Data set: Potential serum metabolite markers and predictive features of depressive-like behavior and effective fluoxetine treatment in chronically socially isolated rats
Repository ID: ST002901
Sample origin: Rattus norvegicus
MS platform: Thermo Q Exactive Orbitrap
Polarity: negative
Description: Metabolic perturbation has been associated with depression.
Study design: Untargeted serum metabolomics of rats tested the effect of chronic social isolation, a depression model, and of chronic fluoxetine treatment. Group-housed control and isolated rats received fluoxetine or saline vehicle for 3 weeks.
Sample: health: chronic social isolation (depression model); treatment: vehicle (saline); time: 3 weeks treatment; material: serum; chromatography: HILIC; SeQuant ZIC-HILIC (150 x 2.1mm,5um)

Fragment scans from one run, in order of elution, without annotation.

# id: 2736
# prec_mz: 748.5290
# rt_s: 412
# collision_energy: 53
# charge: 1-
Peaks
(78.9594 999);
(91.9735 471);
(344.8089 131);
(251.2930 117);
(147.0844 115)

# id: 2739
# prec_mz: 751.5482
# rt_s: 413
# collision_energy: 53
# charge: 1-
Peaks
(78.9594 999);
(751.5567 546);
(91.9742 462);
(710.7661 129);
(168.8152 121);
(197.2407 120);
(400.3509 117);
(117.8518 110);
(144.8802 108);
(419.0936 108);
(139.0211 103);
(92.0720 98);
(73.0726 85)

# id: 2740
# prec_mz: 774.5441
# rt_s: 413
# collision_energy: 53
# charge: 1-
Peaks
(78.9595 999);
(774.5487 899);
(91.9720 409);
(91.9780 267);
(429.1346 179);
(600.8812 175);
(691.7661 175);
(443.9477 166);
(56.0881 124)

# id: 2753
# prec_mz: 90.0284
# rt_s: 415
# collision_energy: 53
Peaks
(90.0285 999)

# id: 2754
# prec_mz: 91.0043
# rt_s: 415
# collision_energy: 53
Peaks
(54.4843 999);
(60.8418 889);
(58.1967 786)

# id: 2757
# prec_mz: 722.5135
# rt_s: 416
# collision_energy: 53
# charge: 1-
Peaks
(78.9594 999);
(722.5116 873);
(91.9724 277);
(453.4308 98)

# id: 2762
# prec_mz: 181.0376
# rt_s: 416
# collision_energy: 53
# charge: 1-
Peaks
(181.0375 999);
(91.9758 616);
(75.0827 504);
(136.9395 489)

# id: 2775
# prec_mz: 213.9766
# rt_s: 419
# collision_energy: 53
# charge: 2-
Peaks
(79.9577 999);
(268.0378 399);
(173.9983 326);
(211.0408 107);
(132.0229 60);
(267.0296 54);
(167.0511 45);
(195.0457 43);
(213.9769 41);
(239.0352 41);
(134.0207 36)

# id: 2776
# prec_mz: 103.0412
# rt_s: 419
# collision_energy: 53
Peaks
(59.0137 999);
(91.9740 872);
(103.0411 808);
(57.0345 416);
(73.0298 239)

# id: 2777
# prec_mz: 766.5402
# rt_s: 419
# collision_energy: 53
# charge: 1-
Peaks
(766.5414 999);
(78.9595 965);
(283.2640 245);
(91.9730 142);
(273.0757 117);
(194.9118 116);
(78.0341 95);
(57.0481 85)

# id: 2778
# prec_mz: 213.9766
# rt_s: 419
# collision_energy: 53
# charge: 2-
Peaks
(79.9577 999);
(268.0376 315);
(173.9986 247);
(174.5003 102);
(269.0410 90);
(239.0353 70);
(211.0402 60);
(132.0228 49);
(167.0514 45)

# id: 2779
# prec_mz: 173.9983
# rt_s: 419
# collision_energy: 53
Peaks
(79.9577 999);
(91.9763 378);
(159.2621 105);
(72.1273 100);
(63.1003 91);
(116.2323 87);
(146.0209 86);
(117.8028 84);
(77.5305 81);
(60.8111 78);
(52.3805 72)

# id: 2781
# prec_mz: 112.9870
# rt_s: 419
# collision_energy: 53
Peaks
(68.9958 999);
(91.9715 339);
(91.9773 310);
(61.9284 205)

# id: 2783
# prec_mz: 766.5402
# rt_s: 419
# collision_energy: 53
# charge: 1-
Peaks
(78.9594 999);
(173.7965 383);
(91.9759 381);
(409.1192 373);
(492.8335 360);
(305.0482 310);
(233.8567 306);
(442.5229 302);
(139.1059 298);
(121.0111 274)

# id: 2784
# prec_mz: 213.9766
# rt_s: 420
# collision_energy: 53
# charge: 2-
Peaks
(79.9577 999);
(81.9538 290);
(268.0383 250);
(174.9976 220);
(370.6574 183);
(192.5436 148);
(404.2187 145);
(91.9751 141);
(269.0418 141);
(235.9025 137);
(170.6370 135);
(114.4769 129);
(241.3477 124);
(184.3589 123);
(91.8581 122);
(81.9621 120);
(112.8633 119);
(66.3177 117)

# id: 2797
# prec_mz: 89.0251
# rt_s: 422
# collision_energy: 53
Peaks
(89.0251 999);
(71.0140 29);
(87.0094 11)

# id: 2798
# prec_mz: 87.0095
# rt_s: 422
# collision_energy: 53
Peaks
(87.0093 999);
(77.6322 188);
(77.1903 186);
(51.4282 167)

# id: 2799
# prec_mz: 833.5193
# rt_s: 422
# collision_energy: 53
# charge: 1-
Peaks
(78.9594 999);
(833.5207 348);
(255.2336 182);
(279.2334 104);
(96.9707 87);
(241.0114 45);
(152.9967 36)

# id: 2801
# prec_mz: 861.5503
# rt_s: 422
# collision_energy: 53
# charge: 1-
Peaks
(78.9594 999);
(861.5494 416);
(283.2640 146);
(279.2323 102);
(96.9704 84);
(241.0123 61);
(152.9972 60);
(91.9725 48);
(91.9783 36)

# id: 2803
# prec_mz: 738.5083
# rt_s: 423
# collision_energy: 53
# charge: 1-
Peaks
(738.5075 999);
(78.9594 801);
(255.2325 264);
(525.0660 231);
(265.2945 193);
(524.2798 191);
(110.1289 175);
(268.3236 171)

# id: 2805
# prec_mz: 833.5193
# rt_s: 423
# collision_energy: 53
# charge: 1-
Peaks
(78.9594 999);
(255.2337 114);
(96.9706 80);
(279.2337 76);
(152.9967 75);
(91.9775 71);
(280.2374 55);
(91.9716 55);
(256.2369 50);
(241.0123 41);
(725.7333 36);
(272.7077 35);
(373.3052 34);
(368.1893 30)

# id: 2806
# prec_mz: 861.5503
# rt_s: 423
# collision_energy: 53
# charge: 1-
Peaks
(78.9593 999);
(91.9753 145);
(96.9706 96);
(283.2646 75);
(284.2679 69);
(241.0132 56);
(279.2313 53);
(280.2382 38);
(486.6833 33);
(152.9978 33);
(248.1871 32);
(171.8692 31)

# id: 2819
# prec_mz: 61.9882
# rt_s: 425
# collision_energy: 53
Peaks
(61.9883 999)

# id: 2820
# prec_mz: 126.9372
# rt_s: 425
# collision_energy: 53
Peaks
(91.9760 999);
(82.9465 854);
(91.9709 294);
(96.8839 284)

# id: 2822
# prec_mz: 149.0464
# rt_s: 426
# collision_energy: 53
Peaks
(149.0469 999);
(91.9724 724);
(143.0588 469);
(89.0254 440);
(70.9666 439);
(71.0139 434);
(61.0226 429)

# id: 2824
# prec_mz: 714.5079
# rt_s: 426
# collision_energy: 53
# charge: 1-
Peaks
(714.5078 999);
(78.9594 742);
(279.2333 369);
(91.9770 349);
(255.2321 241);
(91.9709 188);
(289.7039 89)

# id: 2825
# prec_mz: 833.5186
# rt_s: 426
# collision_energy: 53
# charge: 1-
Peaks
(78.9594 999);
(255.2327 143);
(96.9707 107);
(281.2471 85);
(241.0125 58);
(433.8220 53);
(280.2348 52);
(174.1400 52);
(152.9968 52);
(538.4753 47);
(531.3289 46);
(74.8906 46);
(72.9529 40)

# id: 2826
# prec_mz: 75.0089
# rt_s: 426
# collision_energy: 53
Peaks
(75.0090 999);
(50.3424 176);
(61.7700 152)

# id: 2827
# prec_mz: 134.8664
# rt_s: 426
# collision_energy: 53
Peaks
(134.8666 999);
(89.0250 300);
(128.2453 133);
(67.4913 124);
(61.7571 108);
(60.7622 104);
(56.9857 97);
(53.6840 96)

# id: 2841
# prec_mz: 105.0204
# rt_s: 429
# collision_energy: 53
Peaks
(105.0206 999);
(72.9932 370);
(75.0091 290);
(59.0137 165)

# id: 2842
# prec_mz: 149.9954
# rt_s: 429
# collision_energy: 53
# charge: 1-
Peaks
(149.9952 999);
(106.0062 938);
(79.7712 547);
(67.4725 501);
(118.4661 469)

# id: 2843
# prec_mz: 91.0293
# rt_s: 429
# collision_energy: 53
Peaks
(91.0292 999);
(52.8389 176);
(61.3918 174);
(61.7602 174);
(76.3907 162)

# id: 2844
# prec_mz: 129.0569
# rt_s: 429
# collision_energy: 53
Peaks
(84.9440 999);
(112.5686 585);
(124.9398 501);
(56.4188 496)

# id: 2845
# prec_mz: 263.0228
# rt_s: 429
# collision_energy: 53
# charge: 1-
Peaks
(121.0308 999);
(150.0336 661);
(93.0354 267);
(263.0230 212);
(79.9578 132);
(165.0571 106)

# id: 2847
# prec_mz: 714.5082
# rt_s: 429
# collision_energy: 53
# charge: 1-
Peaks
(78.9594 999);
(434.3787 320);
(107.9832 273);
(143.5382 265);
(97.8399 263);
(81.1307 220);
(50.8050 220);
(88.4054 219)

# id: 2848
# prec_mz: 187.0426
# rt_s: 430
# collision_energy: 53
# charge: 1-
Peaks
(115.0223 999);
(187.0430 514);
(169.5317 144);
(143.3003 142);
(81.7202 132);
(176.0864 132);
(81.7154 128);
(153.4224 122);
(73.1793 112)

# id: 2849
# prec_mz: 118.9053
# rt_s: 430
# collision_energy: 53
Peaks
(96.5962 999);
(72.9934 955);
(68.4417 835);
(63.3086 815);
(84.9945 811);
(63.3121 760)

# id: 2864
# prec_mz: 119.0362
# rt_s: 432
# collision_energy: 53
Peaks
(119.0366 999);
(75.0091 450);
(72.9935 298);
(91.9769 229);
(61.0674 198)

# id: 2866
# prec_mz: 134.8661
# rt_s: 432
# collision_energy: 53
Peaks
(134.8668 999);
(88.3533 119);
(66.7942 111);
(64.8889 110);
(70.4837 102);
(74.3362 96)

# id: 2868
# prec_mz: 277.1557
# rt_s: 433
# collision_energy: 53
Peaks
(277.1554 999);
(166.6216 348);
(210.4091 339);
(108.0182 306);
(162.3020 260);
(60.2113 250);
(51.1554 240);
(62.7843 231);
(54.2506 226)

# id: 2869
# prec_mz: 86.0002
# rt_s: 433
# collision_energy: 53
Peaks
(86.0000 999);
(56.6796 310);
(58.3785 292)

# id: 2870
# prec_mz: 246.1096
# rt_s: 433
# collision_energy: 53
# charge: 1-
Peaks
(203.1047 999);
(91.9762 572);
(164.9920 534);
(190.1602 523);
(139.1705 500);
(117.9580 479);
(172.8592 464);
(93.9811 459);
(51.0579 375)

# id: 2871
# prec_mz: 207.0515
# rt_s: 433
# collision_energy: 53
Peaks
(91.9752 999);
(79.9579 514);
(87.0092 288);
(58.9626 192);
(99.1201 191);
(128.0730 189);
(106.1359 187);
(55.0534 180)

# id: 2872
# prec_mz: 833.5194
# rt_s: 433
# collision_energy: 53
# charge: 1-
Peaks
(78.9593 999);
(91.9724 307);
(91.9785 123);
(281.2476 121);
(619.6515 96);
(644.0175 92);
(255.2328 89);
(120.9225 86);
(606.5743 81);
(231.1660 76)

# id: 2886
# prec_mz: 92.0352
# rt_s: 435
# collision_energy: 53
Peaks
(92.0353 999);
(71.4956 203);
(85.2426 173);
(57.7240 159);
(87.7674 150);
(68.1658 138)

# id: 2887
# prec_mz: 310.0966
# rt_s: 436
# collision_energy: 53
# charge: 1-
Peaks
(59.0138 999);
(142.1467 954);
(239.9288 943);
(289.9482 939);
(105.9817 811)

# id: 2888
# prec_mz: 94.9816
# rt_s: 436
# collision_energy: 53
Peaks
(79.9577 999);
(94.9817 802);
(91.9751 58);
(81.8903 45)

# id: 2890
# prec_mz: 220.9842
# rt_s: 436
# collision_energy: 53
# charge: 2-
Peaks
(173.4945 999);
(79.9579 817);
(91.9758 725);
(181.0066 512);
(267.0301 315);
(441.9392 198);
(419.0934 174);
(159.5413 164);
(158.7317 160);
(56.9926 156);
(260.4597 156);
(191.8749 153);
(60.4564 136);
(87.4165 135)

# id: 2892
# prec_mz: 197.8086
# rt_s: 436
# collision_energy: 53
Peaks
(162.8402 999);
(160.8436 538);
(197.8089 451);
(188.0503 362)

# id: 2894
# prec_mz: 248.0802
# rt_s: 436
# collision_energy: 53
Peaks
(79.9577 999);
(248.0806 701);
(184.0020 540);
(203.1000 327);
(91.9741 277)

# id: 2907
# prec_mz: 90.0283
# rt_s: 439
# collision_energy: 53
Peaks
(90.0284 999);
(75.9423 34);
(85.1717 30);
(63.3628 26);
(75.3907 24);
(55.3846 23)

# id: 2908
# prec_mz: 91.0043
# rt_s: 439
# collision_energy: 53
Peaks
(67.1980 999)

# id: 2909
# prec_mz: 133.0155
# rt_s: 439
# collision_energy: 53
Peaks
(115.0052 999);
(71.0139 895);
(133.0165 507);
(72.9933 247)

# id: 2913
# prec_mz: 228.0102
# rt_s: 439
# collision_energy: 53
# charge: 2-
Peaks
(79.9577 999);
(91.9749 527);
(99.2196 233);
(425.0941 227);
(83.2683 226);
(147.0937 223);
(105.3068 220);
(82.1791 197);
(57.2941 182);
(55.3159 178);
(66.6598 171)

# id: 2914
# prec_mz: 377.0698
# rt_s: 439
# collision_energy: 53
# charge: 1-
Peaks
(377.0686 999);
(107.0515 964);
(297.1129 745);
(253.1243 652);
(119.0514 434);
(65.0396 252);
(189.0576 249);
(121.0308 182);
(145.0672 174);
(131.0518 174);
(284.9036 169);
(110.0831 154);
(267.2353 147);
(75.0220 143)

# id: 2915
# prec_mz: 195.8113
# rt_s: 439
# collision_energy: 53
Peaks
(160.8434 999);
(195.8131 222);
(68.3622 164);
(149.6609 162);
(77.2328 145);
(56.2626 140);
(56.4891 140)

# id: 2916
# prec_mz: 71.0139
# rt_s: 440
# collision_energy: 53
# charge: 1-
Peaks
(71.0139 999);
(57.9906 263)

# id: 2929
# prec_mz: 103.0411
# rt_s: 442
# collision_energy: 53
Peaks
(59.0136 999);
(103.0413 881);
(57.0344 401);
(73.0296 382);
(71.0546 141)

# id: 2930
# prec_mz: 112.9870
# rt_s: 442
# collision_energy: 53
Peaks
(68.9958 999);
(91.9756 358);
(54.0575 76);
(65.9907 73)

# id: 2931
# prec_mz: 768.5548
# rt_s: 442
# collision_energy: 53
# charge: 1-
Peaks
(78.9594 999);
(768.5513 439);
(719.0411 276);
(91.9734 251);
(609.3136 238);
(140.0909 219);
(651.7397 205);
(215.8001 200);
(200.9277 192);
(192.9890 178);
(164.8037 174);
(79.0568 173);
(62.0177 171)

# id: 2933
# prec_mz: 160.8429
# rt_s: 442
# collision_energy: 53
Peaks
(160.8432 999);
(54.2678 282);
(65.7009 262);
(63.6743 250);
(80.6498 250);
(53.7446 239);
(68.3332 226);
(57.1366 213)

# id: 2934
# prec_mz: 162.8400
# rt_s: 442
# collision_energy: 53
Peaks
(162.8405 999);
(120.2619 324);
(110.6890 320);
(152.3858 319);
(136.7216 319);
(122.9792 317);
(112.5990 315);
(107.3517 313);
(66.2537 300);
(68.5054 290);
(59.4030 285);
(79.3008 278);
(57.8217 276);
(58.6717 266)

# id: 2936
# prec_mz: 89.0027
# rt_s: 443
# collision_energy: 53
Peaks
(71.0138 999);
(87.0095 651)

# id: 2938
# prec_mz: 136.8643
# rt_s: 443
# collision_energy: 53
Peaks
(136.8642 999);
(93.0354 824);
(91.3155 261);
(83.1983 239);
(52.0543 233);
(87.6223 212);
(54.4436 206)

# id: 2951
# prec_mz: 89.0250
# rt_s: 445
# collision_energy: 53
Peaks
(89.0251 999);
(71.0140 35);
(87.0092 19)

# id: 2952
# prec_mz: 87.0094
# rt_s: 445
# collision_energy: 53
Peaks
(87.0092 999);
(73.4491 152);
(73.4956 151);
(59.6654 146);
(54.8647 144);
(50.6091 131);
(51.9452 129);
(55.1002 129)

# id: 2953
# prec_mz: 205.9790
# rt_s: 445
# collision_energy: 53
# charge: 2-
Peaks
(79.9577 999);
(252.0431 216);
(195.0457 214);
(166.0010 103);
(223.0405 102);
(132.0229 64);
(91.0198 59);
(91.9742 52);
(251.0341 44);
(167.0515 44)

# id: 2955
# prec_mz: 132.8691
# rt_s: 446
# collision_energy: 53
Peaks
(132.8692 999);
(115.0050 485);
(71.0139 452);
(72.9933 110);
(95.0887 61)

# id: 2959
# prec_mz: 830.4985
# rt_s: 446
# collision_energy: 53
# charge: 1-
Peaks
(78.9594 999);
(830.5013 227);
(91.9725 100);
(716.3378 92);
(512.5180 89);
(325.2469 87);
(91.9774 84);
(339.1077 84);
(116.1479 79);
(689.7178 79);
(225.0287 78);
(60.0197 64)

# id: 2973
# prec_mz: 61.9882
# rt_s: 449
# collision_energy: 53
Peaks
(61.9883 999)

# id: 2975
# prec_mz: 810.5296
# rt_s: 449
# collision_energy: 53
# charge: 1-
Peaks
(78.9594 999);
(283.2644 210);
(810.5280 148);
(152.9970 75);
(96.9706 36);
(91.9753 35)

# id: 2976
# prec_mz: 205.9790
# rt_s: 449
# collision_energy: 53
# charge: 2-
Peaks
(79.9577 999);
(252.0424 195);
(195.0460 145);
(223.0404 104);
(253.0463 98);
(91.0197 66);
(166.0011 56);
(224.0448 49);
(166.5030 49);
(132.0233 42);
(196.0497 40);
(251.0349 40)

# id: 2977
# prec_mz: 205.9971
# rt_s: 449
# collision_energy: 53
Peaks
(79.9577 999);
(166.0011 403);
(195.0458 130);
(91.0196 76);
(132.0231 40);
(167.0512 37)

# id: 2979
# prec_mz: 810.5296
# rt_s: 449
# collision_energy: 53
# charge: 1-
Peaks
(78.9594 999);
(283.2643 192);
(284.2672 145);
(152.9968 114);
(91.9758 61);
(259.8491 47);
(775.6711 46);
(623.5772 43);
(553.1537 43);
(292.2313 41);
(283.8266 39);
(266.2438 39)
